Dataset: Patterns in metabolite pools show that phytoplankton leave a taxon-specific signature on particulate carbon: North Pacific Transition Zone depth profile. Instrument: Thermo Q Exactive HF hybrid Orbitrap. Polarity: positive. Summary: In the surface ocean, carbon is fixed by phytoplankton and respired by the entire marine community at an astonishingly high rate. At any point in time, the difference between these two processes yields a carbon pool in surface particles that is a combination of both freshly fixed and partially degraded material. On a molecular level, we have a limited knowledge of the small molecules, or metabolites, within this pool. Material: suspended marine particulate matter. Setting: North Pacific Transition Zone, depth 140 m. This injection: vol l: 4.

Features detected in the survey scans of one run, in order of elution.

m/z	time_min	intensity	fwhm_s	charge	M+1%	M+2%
732.853	21.62	3.3e4	7	-	-	-
130.123	21.62	3.3e4	53	-	-	-
604.895	21.64	4.0e4	78	-	-	-
199.180	21.64	3.6e4	84	-	-	-
139.028	21.65	5.2e4	19	-	-	-
280.002	21.65	4.5e4	39	-	-	-
353.981	21.67	6.6e4	24	-	-	-
163.133	21.67	5.3e4	15	-	-	-
327.001	21.67	5.2e4	19	-	-	-
156.038	21.67	4.1e4	25	-	-	-
176.025	21.68	7.5e4	23	-	-	-
480.940	21.68	4.8e4	26	-	-	-
120.033	21.68	4.0e4	83	-	-	-
123.964	21.68	3.9e4	59	-	-	-
101.985	21.68	3.5e4	35	-	-	-
528.353	21.71	3.3e4	26	-	-	-
289.984	21.73	5.3e4	52	-	-	-
214.099	21.73	4.8e4	16	-	-	-
456.958	21.74	4.0e4	9	-	-	-
115.060	21.77	6.0e4	5	-	-	-
149.060	21.79	7.7e4	163	-	-	-
169.046	21.82	1.2e5	189	-	-	-
115.059	21.82	7.6e4	10	-	-	-
282.973	21.82	3.4e4	56	-	-	-
168.050	21.88	4.5e4	44	-	-	-
181.122	21.88	3.5e4	14	-	-	-
181.051	21.89	6.1e4	26	-	-	-
158.154	21.89	5.7e4	17	-	-	-
234.077	21.89	3.3e4	5	-	-	-
289.000	21.92	5.9e4	54	-	-	-
157.979	21.92	4.8e4	12	-	-	-
119.036	21.92	3.8e4	28	-	-	-
105.043	21.94	1.8e5	8	-	-	-
224.987	21.94	3.6e4	7	-	-	-
62.982	21.95	9.0e4	5	-	-	-
222.024	21.95	6.3e4	10	-	-	-
195.975	21.95	5.6e4	7	-	-	-
150.001	21.95	4.7e4	10	-	-	-
